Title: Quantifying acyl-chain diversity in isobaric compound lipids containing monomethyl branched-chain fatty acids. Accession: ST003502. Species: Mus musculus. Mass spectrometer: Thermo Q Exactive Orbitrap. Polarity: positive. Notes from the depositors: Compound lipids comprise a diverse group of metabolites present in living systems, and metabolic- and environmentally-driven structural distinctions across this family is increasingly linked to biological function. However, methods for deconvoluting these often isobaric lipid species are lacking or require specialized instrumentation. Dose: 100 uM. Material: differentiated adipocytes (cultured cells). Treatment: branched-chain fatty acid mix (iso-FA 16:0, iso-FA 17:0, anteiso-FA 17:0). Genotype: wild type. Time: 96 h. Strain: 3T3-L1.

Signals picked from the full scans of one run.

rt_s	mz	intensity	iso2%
933	847.757	3.9e5	-
933	808.737	3.7e5	-
934	794.722	5.5e5	-
934	423.329	3.5e5	-
935	824.767	5.3e5	-
935	836.768	5.1e5	-
935	371.315	3.8e5	-
935	877.803	3.4e5	-
935	819.726	3.1e5	-
936	391.310	3.9e5	-
938	808.737	5.9e5	-
938	878.814	4.2e5	-
938	848.768	2.1e6	-
938	850.783	1.6e6	-
938	836.768	9.0e5	-
938	846.753	8.6e5	-
938	876.800	8.5e5	-
938	429.239	3.4e6	-
938	822.753	2.4e6	-
938	820.737	2.1e6	-
938	834.753	7.4e5	-
938	794.721	6.9e5	-
938	874.784	5.2e5	-
938	819.725	4.8e5	-
938	864.799	4.8e5	-
938	863.788	3.5e5	-
940	430.243	9.7e5	-
941	391.262	3.3e5	-
943	822.752	2.9e6	-
943	820.737	2.9e6	-
943	848.768	2.4e6	-
943	850.783	1.8e6	28
943	846.753	1.2e6	-
943	818.722	1.1e6	-
943	794.721	9.9e5	-
943	836.768	9.9e5	-
943	876.800	9.3e5	-
943	834.752	9.1e5	-
943	808.737	7.8e5	-
943	792.706	6.9e5	-
943	874.784	6.0e5	-
943	862.784	5.1e5	-
943	806.721	4.8e5	-
943	796.736	4.6e5	-
943	391.257	4.1e5	-
943	864.798	4.0e5	-
943	810.752	3.7e5	-
945	822.752	2.8e6	-
945	820.737	2.4e6	-
945	848.768	2.3e6	-
945	850.783	1.9e6	28
945	876.799	1.1e6	-
945	836.768	1.0e6	-
945	846.753	1.0e6	-
945	818.722	8.7e5	-
945	834.753	8.6e5	-
945	794.721	8.6e5	-
945	808.736	7.5e5	-
945	862.784	5.9e5	-
945	874.784	5.7e5	-
945	864.798	5.3e5	-
945	792.706	4.9e5	-
945	806.721	4.6e5	-
945	796.737	4.1e5	-
950	822.753	3.3e6	-
950	848.769	2.8e6	-
950	820.737	2.6e6	-
950	850.783	2.3e6	25
950	876.800	1.3e6	-
950	836.768	1.2e6	-
950	846.753	1.2e6	-
950	834.753	9.4e5	-
950	818.722	8.9e5	-
950	794.722	8.4e5	-
950	862.784	7.6e5	-
950	808.737	7.4e5	-
950	864.799	7.3e5	23
950	874.784	6.9e5	-
950	878.814	6.1e5	25
950	792.706	5.5e5	-
950	796.737	4.7e5	-
950	806.722	4.6e5	-
950	810.752	4.2e5	-
952	850.783	2.9e6	21
952	846.753	1.6e6	-
952	836.768	1.6e6	-
952	876.800	1.5e6	-
952	818.722	1.5e6	-
952	794.722	1.4e6	-
952	834.753	1.3e6	-
952	808.737	1.2e6	-
952	862.784	1.0e6	-
952	792.706	9.3e5	-
952	874.785	9.3e5	-
952	864.799	7.6e5	18
952	806.722	6.6e5	-
952	832.738	3.8e5	-
952	860.769	3.7e5	-
952	312.325	3.6e5	-
952	890.815	3.1e5	-
952	904.830	3.0e5	-
953	822.753	2.0e6	-
953	848.769	1.9e6	-
953	820.738	1.8e6	-
953	850.784	1.5e6	-
953	836.769	8.0e5	-
953	846.753	7.5e5	-
953	834.754	5.9e5	-
953	808.737	5.5e5	-
953	818.722	5.5e5	-
953	874.784	4.9e5	-
953	877.803	4.9e5	-
953	878.814	4.8e5	-
953	864.799	4.6e5	-
953	792.707	4.2e5	-
953	796.737	3.4e5	-
957	822.753	2.0e6	-
957	820.738	1.8e6	-
957	848.768	1.8e6	-
957	850.784	1.6e6	27
957	836.768	8.0e5	-
957	846.753	7.8e5	-
957	876.800	7.8e5	-
957	834.753	6.7e5	-
957	818.722	5.7e5	-
957	808.737	5.6e5	-
957	794.721	5.3e5	-
957	878.814	5.2e5	-
957	874.785	5.0e5	-
957	862.784	5.0e5	-
957	864.799	4.7e5	28
957	792.706	3.8e5	-
957	806.722	3.3e5	-
960	836.768	2.2e6	-
960	846.753	2.2e6	-
960	876.800	2.1e6	-
960	834.753	1.8e6	-
960	818.722	1.8e6	-
960	794.722	1.7e6	-
960	808.737	1.5e6	-
960	862.784	1.3e6	-
960	878.813	1.2e6	-
960	874.784	1.2e6	-
960	864.799	1.1e6	-
960	792.706	1.0e6	-
960	796.736	9.2e5	-
960	810.752	7.8e5	-
960	806.722	7.8e5	-
960	832.738	5.4e5	-
960	860.769	4.7e5	-
960	904.829	4.7e5	-
960	890.815	4.6e5	-
960	825.693	3.4e5	-
960	549.487	3.3e5	-
960	827.708	3.2e5	-
965	808.737	3.1e5	-
966	822.753	1.9e6	-
966	848.769	1.7e6	-
966	820.738	1.6e6	-
966	850.784	1.3e6	26
966	836.768	7.3e5	-
966	876.800	6.9e5	-
966	846.753	6.7e5	-
966	834.753	6.2e5	-
966	794.722	6.2e5	-
966	818.722	5.7e5	-
966	808.737	5.3e5	-
966	862.784	4.8e5	-
966	874.785	4.5e5	-
966	864.799	4.1e5	-
966	792.707	3.7e5	-
966	810.753	3.0e5	-
969	822.753	3.3e6	-
969	820.738	3.1e6	-
969	848.769	2.9e6	-
969	850.784	2.4e6	24
969	876.800	1.3e6	-
969	836.768	1.2e6	-
969	846.753	1.1e6	-
969	834.753	1.0e6	-
969	818.722	9.8e5	-
969	794.722	9.2e5	-
969	808.738	8.8e5	-
969	862.785	7.4e5	-
969	874.784	7.0e5	-
969	864.799	6.7e5	22
969	792.706	5.9e5	-
969	810.752	4.8e5	-
969	806.722	4.7e5	-
969	796.736	4.2e5	-
974	876.800	3.2e5	-
975	822.753	8.5e5	-
975	820.737	7.0e5	-
977	822.753	2.0e6	-
977	820.738	1.8e6	-
977	848.769	1.7e6	-
977	850.784	1.3e6	27
977	846.753	7.4e5	-
977	876.800	6.9e5	-
977	836.769	6.9e5	-
977	794.722	6.0e5	-
977	818.722	6.0e5	-
977	834.753	5.4e5	-
977	862.784	4.2e5	-
977	874.784	4.0e5	-
977	792.706	3.7e5	-
977	864.799	3.6e5	-
979	848.769	3.5e6	-
979	850.783	3.1e6	27
979	836.768	1.6e6	-
979	876.800	1.6e6	-
979	846.753	1.4e6	-
979	834.753	1.3e6	-
979	794.722	1.2e6	-
979	818.722	1.2e6	-
979	808.737	1.1e6	-
979	874.784	9.8e5	-
979	862.784	9.1e5	-
979	878.814	8.9e5	-
979	864.799	8.0e5	-
979	792.707	7.9e5	-
979	796.737	7.0e5	-
979	890.816	3.6e5	-
979	904.830	3.4e5	-
981	848.769	8.8e5	-
981	822.753	8.8e5	-
981	820.738	7.6e5	-
981	850.784	7.6e5	-
981	876.800	4.8e5	-
981	836.769	3.7e5	-
981	846.753	3.5e5	-
984	776.231	6.2e5	60
984	822.753	7.4e5	-
984	848.769	7.3e5	-
984	850.784	6.7e5	25
984	820.738	6.7e5	-
984	824.767	3.9e5	-
984	876.800	3.7e5	-
984	836.768	3.5e5	-
984	846.753	3.2e5	-
986	801.552	9.1e5	-
986	822.481	5.0e5	-
987	802.555	4.9e5	-
987	829.584	4.8e5	-
987	219.174	3.8e5	-
991	398.435	6.8e5	-
993	822.753	1.2e6	-
993	848.769	1.0e6	-
993	821.741	6.1e5	-
993	834.753	3.7e5	-
993	794.722	3.3e5	-
995	820.737	9.7e5	-
995	850.784	9.0e5	-
995	849.772	6.1e5	-
995	876.800	4.7e5	-
995	836.769	4.0e5	-
995	846.753	3.9e5	-
995	878.814	3.3e5	-
995	808.738	3.1e5	-
995	818.722	3.1e5	-
996	451.360	1.1e6	-
997	465.376	1.6e6	-
1000	435.321	1.3e6	-
1000	441.296	4.4e5	-
1000	236.083	5.8e5	-
1000	338.341	4.4e5	-
1002	822.753	1.2e6	-
1002	848.769	1.1e6	-
1002	820.738	1.0e6	-
1002	876.800	5.3e5	-
1002	836.769	4.7e5	-
1002	846.754	4.5e5	-
1002	878.814	4.0e5	26
1002	834.753	3.7e5	-
1002	818.722	3.6e5	-
1002	862.785	3.4e5	-
1002	808.738	3.1e5	-
1002	850.784	1.0e6	27
1002	419.315	1.0e6	-
1002	874.785	3.3e5	-
1002	794.722	3.3e5	-
1002	399.346	3.1e5	-
1002	864.800	3.0e5	27
1010	821.741	4.3e5	-
1010	846.753	3.4e5	-
1013	822.753	8.0e5	-
1013	848.769	7.4e5	-
1013	820.738	6.7e5	-
1013	850.784	6.3e5	25
1013	876.800	3.4e5	-
1018	821.741	7.2e5	-
1018	808.738	4.0e5	-
1018	837.772	3.8e5	-
1018	436.329	3.6e5	-
1022	876.800	1.8e6	-
1022	836.768	1.7e6	-
1022	846.753	1.7e6	-
1022	794.722	1.4e6	-
1022	834.753	1.4e6	-
1022	818.722	1.2e6	-
1022	808.738	1.1e6	-
1022	874.784	1.1e6	-
1022	878.814	1.0e6	22
1022	862.785	1.0e6	-
1022	864.799	9.2e5	30
1022	792.706	7.8e5	-
1022	796.736	7.0e5	-
1022	806.722	6.6e5	-
1022	810.752	6.4e5	-
1022	904.831	4.4e5	-
1022	890.815	4.4e5	-
1022	902.815	4.2e5	-
1022	825.693	3.8e5	-
1022	860.768	3.6e5	-
1022	827.708	3.5e5	-
1028	822.753	8.4e5	-
1028	848.769	7.2e5	-
1028	850.784	7.1e5	-
1028	820.738	6.3e5	-
1028	876.800	3.9e5	-
1028	836.769	3.3e5	-
1028	846.754	3.2e5	-
1029	824.767	4.4e5	-
1032	850.783	3.5e6	27
1032	836.769	1.8e6	-
1032	876.800	1.8e6	-
1032	846.754	1.7e6	-
1032	834.753	1.5e6	-
1032	794.722	1.4e6	-
1032	818.722	1.4e6	-
1032	808.738	1.2e6	-
1032	874.784	1.1e6	-
1032	878.814	1.1e6	20
1032	862.784	1.1e6	-
1032	864.799	9.3e5	29
1032	792.706	8.1e5	-
1032	796.736	7.2e5	-
1032	806.722	6.3e5	-
1032	810.752	5.9e5	-
1032	904.830	5.0e5	-
1032	890.816	4.8e5	-
1032	860.769	4.1e5	-
1032	825.694	3.9e5	-
1032	902.815	3.9e5	-
1032	827.708	3.6e5	-
1037	822.753	2.2e6	-
1037	848.769	1.9e6	-
1037	820.738	1.8e6	-
1037	850.784	1.7e6	25
1037	876.800	8.4e5	-
1037	836.768	8.1e5	-
1037	846.754	7.4e5	-
1037	834.754	6.7e5	-
1037	878.815	5.6e5	22
1037	794.722	5.6e5	-
1037	808.738	5.6e5	-
1037	874.785	4.9e5	-
1037	818.722	4.9e5	-
1037	864.799	4.8e5	-
1037	862.785	4.7e5	-
1037	792.707	3.4e5	-
1037	806.723	3.1e5	-
1037	810.753	3.1e5	-
1037	796.737	3.0e5	-
1043	436.329	3.5e5	-
1043	850.250	7.0e5	65
1043	433.331	4.2e5	-
1047	822.753	1.4e6	-
1047	848.769	1.1e6	-
1047	850.784	1.0e6	25
1047	820.738	9.9e5	-
1047	876.800	5.5e5	-
1047	836.769	4.9e5	-
1047	846.754	4.6e5	-
1047	834.754	3.8e5	-
1047	818.723	3.6e5	-
1047	878.815	3.6e5	-
1047	794.722	3.5e5	-
1047	808.738	3.3e5	-
1049	752.521	3.1e5	-
1052	822.753	6.9e5	-
1052	848.769	5.8e5	-
1052	850.784	5.6e5	-
1052	820.737	5.4e5	-
1052	876.800	3.3e5	-
1054	687.542	4.5e5	-
1054	822.753	1.7e6	-
1054	848.769	1.5e6	-
1054	850.784	1.3e6	26
1054	820.738	1.3e6	-
1054	876.800	7.7e5	-
1054	824.767	7.3e5	-
1054	836.769	6.4e5	-
1054	846.754	5.3e5	-
1054	794.722	4.5e5	-
1054	862.785	4.3e5	-
1054	834.753	4.3e5	-
1054	864.799	4.0e5	-
1054	874.785	4.0e5	-
1054	818.722	4.0e5	-
